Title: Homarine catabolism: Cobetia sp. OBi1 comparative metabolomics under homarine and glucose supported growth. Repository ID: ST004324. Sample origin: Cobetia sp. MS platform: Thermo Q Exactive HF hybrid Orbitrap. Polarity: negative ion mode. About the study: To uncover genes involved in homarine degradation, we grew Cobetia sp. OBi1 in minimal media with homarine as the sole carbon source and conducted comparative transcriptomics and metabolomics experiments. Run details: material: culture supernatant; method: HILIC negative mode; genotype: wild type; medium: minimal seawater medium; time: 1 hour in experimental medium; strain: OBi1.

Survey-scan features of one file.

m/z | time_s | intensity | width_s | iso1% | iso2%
216.089 | 595 | 1.4e5 | 11 | - | -
108.056 | 595 | 1.2e5 | 16 | - | -
76.003 | 595 | 1.1e5 | 9 | - | -
191.057 | 595 | 1.1e5 | 7 | - | -
135.067 | 595 | 8.5e4 | 7 | - | -
188.057 | 595 | 7.7e4 | 15 | - | -
61.036 | 595 | 7.6e4 | 11 | - | -
139.051 | 595 | 7.0e4 | 15 | - | -
176.058 | 595 | 6.6e4 | 8 | - | -
113.023 | 595 | 5.3e4 | 8 | - | -
107.043 | 596 | 3.4e5 | 16 | - | -
206.163 | 596 | 9.5e4 | 24 | - | -
133.059 | 596 | 7.8e4 | 20 | - | -
143.071 | 597 | 5.7e4 | 7 | - | -
171.067 | 598 | 4.8e5 | 14 | - | -
118.040 | 598 | 4.3e5 | 14 | - | -
121.051 | 598 | 4.3e5 | 15 | - | -
175.061 | 598 | 3.5e5 | 20 | - | -
93.008 | 598 | 1.3e5 | 22 | - | -
133.040 | 598 | 9.5e4 | 13 | - | -
174.067 | 598 | 8.2e4 | 9 | - | -
415.029 | 598 | 5.8e4 | 7 | - | -
172.007 | 599 | 7.8e4 | 53 | - | -
185.010 | 599 | 6.4e4 | 12 | - | -
216.922 | 601 | 7.6e4 | 13 | - | -
158.016 | 602 | 9.4e4 | 29 | - | -
490.036 | 603 | 7.5e4 | 23 | - | -
82.960 | 604 | 1.1e5 | 57 | - | -
69.008 | 604 | 9.6e4 | 6 | - | -
61.027 | 604 | 8.4e4 | 52 | - | -
123.019 | 604 | 6.2e4 | 11 | - | -
257.013 | 605 | 3.1e5 | 13 | - | -
233.924 | 605 | 2.8e5 | 92 | - | -
312.900 | 605 | 1.5e5 | 53 | - | -
89.023 | 605 | 1.2e5 | 127 | - | -
117.928 | 605 | 1.1e5 | 68 | - | -
258.922 | 605 | 8.1e4 | 26 | - | -
214.080 | 606 | 4.6e5 | 55 | - | -
168.050 | 606 | 5.7e4 | 27 | - | -
391.909 | 607 | 6.3e4 | 9 | - | -
61.001 | 608 | 3.5e5 | 109 | - | -
166.050 | 608 | 7.0e4 | 8 | - | -
117.091 | 608 | 6.3e4 | 16 | - | -
94.992 | 609 | 9.4e4 | 11 | - | -
311.902 | 609 | 1.7e5 | 61 | - | -
294.889 | 609 | 9.0e4 | 30 | - | -
249.970 | 609 | 8.5e4 | 40 | - | -
157.011 | 610 | 1.5e5 | 12 | - | -
313.932 | 611 | 3.1e5 | 237 | - | -
195.051 | 611 | 1.0e5 | 8 | - | -
136.936 | 611 | 6.4e4 | 12 | - | -
212.132 | 612 | 8.8e4 | 4 | - | -
107.043 | 613 | 2.9e5 | 5 | - | -
138.030 | 613 | 7.8e4 | 15 | - | -
181.071 | 613 | 5.2e4 | 7 | - | -
69.008 | 614 | 7.8e4 | 9 | - | -
110.043 | 614 | 5.9e4 | 10 | - | -
123.944 | 615 | 5.7e4 | 16 | - | -
130.040 | 616 | 4.0e5 | 10 | - | -
118.040 | 616 | 4.0e5 | 10 | - | -
184.063 | 616 | 1.3e5 | 17 | - | -
146.024 | 616 | 6.9e4 | 15 | - | -
188.094 | 616 | 6.1e4 | 11 | - | -
227.140 | 617 | 1.1e5 | 15 | - | -
108.056 | 617 | 8.5e4 | 13 | - | -
206.163 | 617 | 5.9e4 | 11 | - | -
300.905 | 617 | 5.6e4 | 6 | - | -
234.922 | 618 | 1.7e5 | 85 | - | -
143.071 | 618 | 7.2e4 | 9 | - | -
391.909 | 618 | 6.0e4 | 5 | - | -
134.972 | 619 | 1.0e5 | 62 | - | -
61.017 | 619 | 9.6e4 | 10 | - | -
116.959 | 619 | 8.7e4 | 7 | - | -
155.059 | 620 | 3.3e5 | 38 | - | -
227.058 | 620 | 1.0e5 | 82 | - | -
114.934 | 620 | 6.4e4 | 11 | - | -
152.035 | 621 | 7.3e4 | 23 | - | -
61.998 | 622 | 2.4e5 | 99 | - | -
167.023 | 622 | 8.7e4 | 11 | - | -
136.051 | 623 | 4.7e5 | 16 | - | -
133.051 | 623 | 4.2e5 | 7 | - | -
134.035 | 623 | 3.9e5 | 26 | - | -
122.035 | 623 | 3.8e5 | 6 | - | -
159.067 | 623 | 3.8e5 | 7 | - | -
90.009 | 623 | 3.2e5 | 6 | - | -
162.067 | 623 | 2.9e5 | 14 | - | -
177.078 | 623 | 2.7e5 | 12 | - | -
189.078 | 623 | 2.7e5 | 13 | - | -
173.083 | 623 | 2.4e5 | 7 | - | -
198.078 | 623 | 2.4e5 | 18 | - | -
146.072 | 623 | 2.4e5 | 7 | - | -
144.056 | 623 | 2.3e5 | 8 | - | -
172.062 | 623 | 2.2e5 | 13 | - | -
121.040 | 623 | 2.0e5 | 15 | - | -
89.013 | 623 | 1.9e5 | 6 | - | -
160.051 | 623 | 1.8e5 | 20 | - | -
187.062 | 623 | 1.8e5 | 17 | - | -
225.089 | 623 | 1.7e5 | 9 | - | -
190.073 | 623 | 1.7e5 | 26 | - | -
185.083 | 623 | 1.5e5 | 12 | - | -
216.089 | 623 | 1.5e5 | 23 | - | -
228.089 | 623 | 1.5e5 | 20 | - | -
183.067 | 623 | 1.4e5 | 12 | - | -
133.040 | 623 | 1.4e5 | 15 | - | -
146.035 | 623 | 1.4e5 | 15 | - | -
119.061 | 623 | 1.4e5 | 5 | - | -
158.072 | 623 | 1.2e5 | 6 | - | -
201.078 | 623 | 1.2e5 | 25 | - | -
174.067 | 623 | 1.2e5 | 10 | - | -
152.046 | 623 | 1.1e5 | 25 | - | -
162.078 | 623 | 1.0e5 | 8 | - | -
161.083 | 623 | 1.0e5 | 20 | - | -
119.024 | 623 | 1.0e5 | 16 | - | -
135.067 | 623 | 1.0e5 | 75 | - | -
196.063 | 623 | 9.5e4 | 13 | - | -
164.046 | 623 | 8.9e4 | 26 | - | -
116.034 | 623 | 6.4e4 | 14 | - | -
205.073 | 623 | 6.3e4 | 9 | - | -
92.024 | 624 | 4.6e5 | 16 | - | -
107.024 | 624 | 3.0e5 | 7 | - | -
210.079 | 624 | 1.5e5 | 8 | - | -
127.050 | 624 | 1.1e5 | 15 | - | -
135.030 | 624 | 7.0e4 | 8 | - | -
200.094 | 625 | 1.0e5 | 22 | - | -
135.056 | 627 | 1.1e5 | 23 | - | -
165.078 | 627 | 9.8e4 | 23 | - | -
146.055 | 627 | 6.0e4 | 13 | - | -
370.870 | 628 | 1.4e5 | 63 | - | -
473.283 | 628 | 9.3e4 | 26 | - | -
406.903 | 628 | 9.3e4 | 38 | - | -
166.062 | 629 | 9.2e4 | 16 | - | -
146.024 | 629 | 7.6e4 | 7 | - | -
151.062 | 629 | 6.9e4 | 8 | - | -
169.098 | 630 | 4.8e4 | 8 | - | -
61.001 | 631 | 2.2e5 | 11 | - | -
108.019 | 631 | 2.0e5 | 17 | - | -
186.078 | 632 | 2.8e5 | 16 | - | -
119.024 | 632 | 8.5e4 | 6 | - | -
336.328 | 632 | 6.4e4 | 12 | - | -
94.004 | 633 | 1.1e5 | 11 | - | -
84.019 | 633 | 8.4e4 | 21 | - | -
199.074 | 634 | 5.2e4 | 6 | - | -
227.137 | 635 | 1.1e5 | 46 | - | -
94.992 | 635 | 1.0e5 | 21 | - | -
113.024 | 635 | 7.0e4 | 17 | - | -
210.932 | 636 | 8.3e4 | 35 | - | -
391.910 | 636 | 5.9e4 | 12 | - | -
230.021 | 637 | 1.4e5 | 14 | - | -
413.054 | 638 | 1.0e5 | 81 | - | -
402.983 | 638 | 5.8e4 | 14 | - | -
91.058 | 639 | 3.0e5 | 17 | - | -
114.004 | 639 | 1.4e5 | 15 | - | -
152.035 | 639 | 9.6e4 | 18 | - | -
143.071 | 639 | 6.7e4 | 13 | - | -
373.024 | 640 | 2.2e5 | 20 | - | -
173.046 | 641 | 2.0e5 | 30 | - | -
158.072 | 641 | 5.0e4 | 4 | - | -
76.987 | 642 | 1.1e5 | 9 | - | -
179.057 | 642 | 9.0e4 | 10 | - | -
135.030 | 642 | 6.7e4 | 7 | - | -
152.046 | 642 | 1.0e5 | 8 | - | -
98.035 | 642 | 7.1e4 | 20 | - | -
154.062 | 642 | 6.5e4 | 8 | - | -
139.032 | 642 | 5.8e4 | 6 | - | -
145.061 | 643 | 2.3e5 | 20 | - | -
227.202 | 643 | 9.3e4 | 61 | - | -
525.008 | 644 | 7.5e4 | 12 | - | -
567.013 | 644 | 6.5e4 | 7 | - | -
117.091 | 644 | 5.3e4 | 10 | - | -
429.019 | 645 | 1.2e5 | 19 | - | -
185.010 | 645 | 7.0e4 | 13 | - | -
138.030 | 646 | 8.7e4 | 7 | - | -
350.045 | 647 | 1.5e5 | 20 | - | -
210.079 | 647 | 1.2e5 | 21 | - | -
108.039 | 647 | 1.1e5 | 33 | - | -
174.067 | 647 | 8.9e4 | 23 | - | -
204.089 | 647 | 8.3e4 | 17 | - | -
166.022 | 647 | 7.2e4 | 7 | - | -
84.044 | 647 | 6.3e4 | 16 | - | -
158.016 | 647 | 5.7e4 | 8 | - | -
229.085 | 648 | 7.3e4 | 7 | - | -
124.014 | 648 | 6.4e4 | 16 | - | -
272.884 | 649 | 1.0e5 | 56 | - | -
239.140 | 649 | 6.7e4 | 9 | - | -
490.036 | 649 | 5.5e4 | 7 | - | -
123.947 | 649 | 5.2e4 | 28 | - | -
161.045 | 650 | 3.0e5 | 19 | - | -
166.062 | 650 | 9.4e4 | 31 | - | -
96.969 | 650 | 8.1e4 | 6 | - | -
89.013 | 650 | 7.8e4 | 18 | - | -
158.047 | 650 | 7.2e4 | 16 | - | -
337.908 | 651 | 5.6e4 | 6 | - | -
158.072 | 652 | 7.2e4 | 8 | - | -
211.074 | 652 | 7.0e4 | 8 | - | -
110.024 | 652 | 6.1e4 | 13 | - | -
118.040 | 653 | 3.9e5 | 44 | - | -
122.035 | 653 | 3.6e5 | 10 | - | -
201.078 | 653 | 1.0e5 | 45 | - | -
150.030 | 653 | 9.3e4 | 41 | - | -
181.014 | 653 | 9.1e4 | 17 | - | -
107.037 | 653 | 8.6e4 | 7 | - | -
156.056 | 653 | 7.6e4 | 7 | - | -
230.105 | 653 | 6.7e4 | 14 | - | -
215.068 | 654 | 1.4e5 | 27 | - | -
176.082 | 654 | 1.0e5 | 7 | - | -
146.055 | 654 | 8.3e4 | 11 | - | -
220.976 | 654 | 6.9e4 | 17 | - | -
120.019 | 654 | 6.6e4 | 14 | - | -
84.019 | 655 | 1.2e5 | 16 | - | -
200.094 | 655 | 1.1e5 | 19 | - | -
94.004 | 655 | 7.3e4 | 8 | - | -
135.035 | 655 | 6.4e4 | 15 | - | -
88.039 | 655 | 5.3e4 | 13 | - | -
112.039 | 656 | 7.9e4 | 30 | - | -
89.023 | 657 | 1.3e5 | 26 | - | -
152.035 | 657 | 9.1e4 | 14 | - | -
297.154 | 657 | 9.1e4 | 39 | - | -
332.885 | 657 | 5.9e4 | 10 | - | -
76.987 | 658 | 1.7e5 | 13 | - | -
135.030 | 658 | 1.2e5 | 20 | - | -
110.043 | 658 | 1.0e5 | 40 | - | -
84.027 | 658 | 1.0e5 | 7 | - | -
188.057 | 658 | 9.0e4 | 33 | - | -
174.078 | 658 | 8.7e4 | 23 | - | -
116.034 | 658 | 6.0e4 | 15 | - | -
159.030 | 658 | 5.7e4 | 12 | - | -
71.013 | 659 | 1.1e5 | 49 | - | -
113.024 | 659 | 7.1e4 | 37 | - | -
187.062 | 660 | 1.8e5 | 8 | - | -
146.035 | 660 | 1.3e5 | 18 | - | -
123.019 | 660 | 8.8e4 | 19 | - | -
157.061 | 661 | 4.0e5 | 13 | - | -
61.036 | 661 | 9.8e4 | 22 | - | -
122.967 | 661 | 7.3e4 | 19 | - | -
184.063 | 662 | 1.3e5 | 25 | - | -
191.094 | 662 | 1.1e5 | 10 | - | -
104.024 | 662 | 1.0e5 | 23 | - | -
138.030 | 662 | 1.0e5 | 35 | - | -
164.046 | 662 | 9.7e4 | 27 | - | -
65.997 | 663 | 2.4e5 | 18 | - | -
242.997 | 664 | 1.4e5 | 20 | - | -
170.028 | 664 | 6.7e4 | 11 | - | -
139.051 | 665 | 1.0e5 | 16 | - | -
203.094 | 665 | 8.1e4 | 19 | - | -
158.072 | 665 | 7.3e4 | 16 | - | -
76.003 | 666 | 1.2e5 | 25 | - | -
61.027 | 666 | 9.5e4 | 36 | - | -
206.163 | 666 | 6.7e4 | 10 | - | -
124.039 | 666 | 6.6e4 | 7 | - | -
93.045 | 666 | 4.8e4 | 9 | - | -
239.105 | 668 | 6.9e4 | 8 | - | -
406.903 | 668 | 1.1e5 | 39 | - | -
341.994 | 668 | 8.1e4 | 16 | - | -
158.016 | 668 | 8.0e4 | 35 | - | -
224.039 | 668 | 6.2e4 | 10 | - | -
168.027 | 669 | 2.9e5 | 17 | - | -
61.036 | 669 | 7.0e4 | 8 | - | -
114.934 | 669 | 6.9e4 | 13 | - | -
144.975 | 669 | 5.8e4 | 9 | - | -
352.045 | 669 | 5.3e4 | 9 | - | -
104.034 | 670 | 7.7e4 | 7 | - | -
185.010 | 670 | 6.9e4 | 9 | - | -
84.008 | 671 | 2.4e5 | 26 | - | -
397.990 | 671 | 1.2e5 | 17 | - | -
128.035 | 672 | 4.4e5 | 19 | - | -
208.020 | 672 | 8.3e4 | 17 | - | -
111.055 | 673 | 3.3e5 | 31 | - | -
320.012 | 673 | 2.1e5 | 14 | - | -
198.023 | 673 | 5.2e4 | 7 | - | -
146.024 | 675 | 7.5e4 | 32 | - | -
248.080 | 675 | 5.6e4 | 5 | - | -
151.062 | 676 | 5.7e4 | 10 | - | -
61.027 | 677 | 8.9e4 | 16 | - | -
354.867 | 678 | 5.6e4 | 10 | - | -
66.009 | 679 | 4.4e5 | 6 | - | -
138.066 | 679 | 3.6e5 | 4 | - | -
108.019 | 679 | 3.0e5 | 5 | - | -
149.046 | 679 | 2.7e5 | 6 | - | -
177.078 | 679 | 2.5e5 | 5 | - | -
96.056 | 679 | 2.4e5 | 4 | - | -
210.078 | 679 | 1.5e5 | 7 | - | -
140.046 | 679 | 1.3e5 | 14 | - | -
161.083 | 679 | 1.3e5 | 7 | - | -
185.083 | 679 | 1.0e5 | 11 | - | -
162.078 | 679 | 1.0e5 | 25 | - | -
104.024 | 679 | 8.2e4 | 9 | - | -
294.889 | 681 | 6.6e4 | 12 | - | -
93.018 | 681 | 5.6e4 | 7 | - | -
343.996 | 683 | 8.5e4 | 13 | - | -
144.975 | 683 | 5.7e4 | 8 | - | -
195.906 | 684 | 8.7e4 | 19 | - | -
159.030 | 684 | 7.2e4 | 26 | - | -
146.035 | 685 | 1.3e5 | 11 | - | -
119.061 | 685 | 7.7e4 | 9 | - | -
300.905 | 687 | 4.9e4 | 9 | - | -
206.163 | 687 | 7.7e4 | 17 | - | -
188.939 | 687 | 5.6e4 | 11 | - | -
165.041 | 687 | 5.3e4 | 6 | - | -
61.002 | 688 | 2.4e5 | 10 | - | -
146.055 | 690 | 7.6e4 | 7 | - | -
120.019 | 690 | 6.3e4 | 9 | - | -
132.029 | 691 | 3.0e5 | 20 | - | -
101.035 | 691 | 6.1e4 | 10 | - | -
134.972 | 693 | 1.0e5 | 71 | - | -
202.018 | 693 | 1.0e5 | 20 | - | -
293.177 | 693 | 7.9e4 | 15 | - | -
210.932 | 693 | 6.8e4 | 9 | - | -
200.986 | 695 | 2.9e5 | 17 | - | -
157.008 | 695 | 1.8e5 | 4 | - | -
228.932 | 695 | 6.9e4 | 9 | - | -
92.050 | 696 | 3.5e5 | 60 | - | -
156.943 | 696 | 2.3e5 | 29 | - | -
157.011 | 696 | 2.0e5 | 26 | - | -
212.877 | 696 | 1.4e5 | 19 | - | -
283.630 | 696 | 9.2e4 | 125 | - | -
185.010 | 696 | 7.1e4 | 13 | - | -
80.011 | 697 | 1.8e5 | 17 | - | -
174.962 | 697 | 1.6e5 | 45 | - | -
249.971 | 698 | 1.0e5 | 68 | - | -
124.040 | 698 | 8.8e4 | 38 | - | -
473.283 | 698 | 5.3e4 | 18 | - | -
96.984 | 699 | 2.8e5 | 366 | - | -
311.902 | 699 | 1.8e5 | 47 | - | -
210.079 | 699 | 1.7e5 | 15 | - | -
191.094 | 699 | 1.4e5 | 7 | - | -
234.933 | 699 | 1.4e5 | 40 | - | -
370.870 | 699 | 1.2e5 | 50 | - | -
194.940 | 700 | 3.7e5 | 69 | - | -
155.946 | 700 | 3.0e5 | 50 | - | -
74.024 | 700 | 2.5e5 | 56 | - | -
112.998 | 700 | 1.9e5 | 44 | - | -
84.019 | 700 | 1.8e5 | 7 | - | -
227.058 | 700 | 1.2e5 | 97 | - | -
122.967 | 700 | 1.2e5 | 9 | - | -
129.055 | 700 | 9.3e4 | 121 | - | -
112.014 | 700 | 7.5e4 | 11 | - | -
195.906 | 700 | 7.0e4 | 5 | - | -
135.019 | 700 | 6.3e4 | 5 | - | -
227.139 | 701 | 1.2e5 | 31 | - | -
203.094 | 702 | 1.2e5 | 20 | - | -
293.892 | 702 | 1.0e5 | 50 | - | -
180.958 | 702 | 6.4e4 | 9 | - | -
189.078 | 703 | 4.8e5 | 8 | - | -
149.046 | 703 | 4.7e5 | 7 | - | -
162.067 | 703 | 4.5e5 | 12 | - | -
138.067 | 703 | 4.5e5 | 8 | - | -
65.997 | 703 | 4.4e5 | 7 | - | -
198.078 | 703 | 4.3e5 | 9 | - | -
172.063 | 703 | 4.2e5 | 4 | - | -
108.019 | 703 | 4.0e5 | 9 | - | -
177.078 | 703 | 3.8e5 | 11 | - | -
90.009 | 703 | 3.7e5 | 9 | - | -
93.008 | 703 | 3.7e5 | 16 | - | -
121.040 | 703 | 3.7e5 | 13 | - | -
99.019 | 703 | 3.7e5 | 7 | - | -
98.024 | 703 | 3.7e5 | 47 | - | -
97.040 | 703 | 3.5e5 | 12 | - | -
202.073 | 703 | 3.4e5 | 9 | - | -
146.072 | 703 | 3.3e5 | 13 | - | -
161.046 | 703 | 3.2e5 | 9 | - | -
190.073 | 703 | 3.2e5 | 12 | - | -
173.083 | 703 | 3.1e5 | 9 | - | -
216.089 | 703 | 3.1e5 | 9 | - | -
67.029 | 703 | 3.1e5 | 7 | - | -
116.025 | 703 | 3.0e5 | 8 | - | -
134.072 | 703 | 2.7e5 | 9 | - | -
69.008 | 703 | 2.7e5 | 13 | - | -
96.056 | 703 | 2.6e5 | 9 | - | -
160.051 | 703 | 2.6e5 | 11 | - | -
187.062 | 703 | 2.6e5 | 11 | - | -
144.056 | 703 | 2.6e5 | 17 | - | -
225.090 | 703 | 2.5e5 | 10 | - | -
173.046 | 703 | 2.5e5 | 16 | - | -
184.063 | 703 | 2.5e5 | 11 | - | -
158.047 | 703 | 2.5e5 | 10 | - | -
114.019 | 703 | 2.4e5 | 48 | - | -
111.019 | 703 | 2.4e5 | 8 | - | -
125.035 | 703 | 2.4e5 | 17 | - | -
113.035 | 703 | 2.3e5 | 23 | - | -
137.035 | 703 | 2.3e5 | 13 | - | -
119.024 | 703 | 2.2e5 | 6 | - | -
146.035 | 703 | 2.2e5 | 9 | - | -
135.030 | 703 | 2.1e5 | 7 | - | -
76.987 | 703 | 2.1e5 | 15 | - | -
76.003 | 703 | 2.1e5 | 6 | - | -
183.067 | 703 | 2.1e5 | 8 | - | -
135.056 | 703 | 2.1e5 | 10 | - | -
161.083 | 703 | 2.0e5 | 14 | - | -
108.056 | 703 | 2.0e5 | 16 | - | -
152.046 | 703 | 1.9e5 | 20 | - | -
127.050 | 703 | 1.8e5 | 8 | - | -
151.062 | 703 | 1.8e5 | 9 | - | -
164.046 | 703 | 1.8e5 | 14 | - | -
200.094 | 703 | 1.8e5 | 13 | - | -
185.083 | 703 | 1.7e5 | 19 | - | -
188.057 | 703 | 1.7e5 | 15 | - | -
178.062 | 703 | 1.7e5 | 6 | - | -
139.051 | 703 | 1.7e5 | 20 | - | -
166.062 | 703 | 1.6e5 | 13 | - | -
150.030 | 703 | 1.6e5 | 20 | - | -
